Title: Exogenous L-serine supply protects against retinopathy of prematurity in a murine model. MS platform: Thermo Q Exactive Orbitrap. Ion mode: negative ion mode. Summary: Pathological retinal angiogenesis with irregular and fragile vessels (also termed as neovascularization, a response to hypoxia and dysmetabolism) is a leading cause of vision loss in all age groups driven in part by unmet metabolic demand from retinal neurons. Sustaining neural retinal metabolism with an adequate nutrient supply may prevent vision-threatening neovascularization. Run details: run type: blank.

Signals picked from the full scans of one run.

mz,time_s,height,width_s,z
203.0547,720,7.8e3,23,-
314.8724,720,5.1e3,36,-
140.0088,722,1.7e4,66,-
200.9435,722,5.6e3,12,-
172.9154,723,1.8e4,31,-
147.0285,723,1.7e4,15,-
216.9205,723,8.6e3,10,-
322.0434,723,8.4e3,12,-
144.9741,723,5.8e3,29,-
277.9994,725,6.1e3,25,-
167.0425,725,5.2e3,5,-
259.0213,726,7.9e3,16,-
78.3845,726,6.2e3,26,-
94.9963,727,2.6e4,18,-
172.9986,727,1.2e4,25,-
119.0394,727,8.3e3,36,-
154.9815,727,7.1e3,10,-
121.0030,727,5.4e3,43,-
131.0447,729,1.2e4,10,-
89.0133,729,1.1e4,24,-
257.1146,729,5.3e3,14,-
224.9146,730,7.8e3,18,-
127.0499,730,5.9e3,62,-
218.9096,730,5.7e3,17,-
169.0506,730,5.5e3,21,-
193.0340,731,1.0e4,41,-
154.9641,731,8.7e3,8,-
230.9033,731,7.2e3,37,-
82.9529,733,1.8e4,277,-
236.9202,733,1.2e4,15,-
274.9053,733,1.1e4,17,-
513.1640,734,2.9e4,22,1
256.8945,734,1.7e4,19,-
147.0284,734,1.7e4,26,-
334.8719,734,1.1e4,15,-
192.9183,734,1.0e4,22,-
272.8822,734,7.9e3,108,-
345.1292,734,7.8e3,14,-
439.0846,734,7.1e3,32,-
563.1099,734,6.8e3,19,-
309.1519,734,6.7e3,41,-
577.1256,734,6.0e3,18,-
283.1363,734,5.4e3,28,-
337.1832,734,5.4e3,46,-
214.9382,736,1.1e4,22,-
273.8900,736,9.4e3,35,-
236.9868,736,7.2e3,11,-
341.2054,736,7.2e3,48,-
426.8880,736,6.8e3,30,-
376.8534,736,6.8e3,17,-
252.0992,736,5.4e3,32,-
172.0615,737,1.9e4,17,-
161.0456,737,1.2e4,13,-
183.0103,737,9.4e3,24,-
199.0613,737,6.3e3,17,-
213.0108,737,6.2e3,13,-
164.0451,737,6.0e3,17,-
306.9157,737,5.6e3,28,-
74.0235,737,5.2e3,28,-
253.9227,738,2.6e4,30,1
196.9275,738,2.6e4,39,-
149.0455,738,1.9e4,14,-
107.0238,738,1.8e4,7,-
207.0108,738,1.2e4,233,-
314.8869,738,1.1e4,14,-
298.8760,738,8.7e3,15,-
220.1775,738,6.4e3,58,-
78.3838,738,6.2e3,77,-
272.8685,738,6.0e3,20,-
158.0080,738,6.0e3,10,-
241.0831,738,5.6e3,31,-
190.0343,738,5.5e3,36,-
88.4880,738,5.3e3,53,-
294.8793,740,3.1e4,30,-
139.0056,740,2.7e4,39,-
313.8895,740,2.0e4,30,-
254.9199,740,1.9e4,11,-
390.8675,740,1.7e4,18,-
435.1245,740,1.7e4,11,-
348.9109,740,1.5e4,32,-
396.8530,740,1.4e4,29,-
341.1946,740,1.4e4,62,-
285.0191,740,1.3e4,29,-
471.1170,740,1.2e4,29,-
402.9940,740,1.2e4,14,-
289.0319,740,1.0e4,14,-
327.1899,740,8.8e3,15,-
294.9047,740,7.3e3,30,-
336.9263,740,6.2e3,25,-
270.9337,740,5.8e3,17,-
295.8790,740,5.7e3,26,-
314.1669,740,5.6e3,30,-
148.0615,740,5.1e3,11,-
176.9423,741,2.5e4,25,-
236.9091,741,2.3e4,17,-
258.9490,741,2.0e4,30,-
96.9413,741,1.5e4,7,-
372.8565,741,1.2e4,19,-
299.1477,741,9.8e3,41,-
408.8778,741,9.6e3,30,-
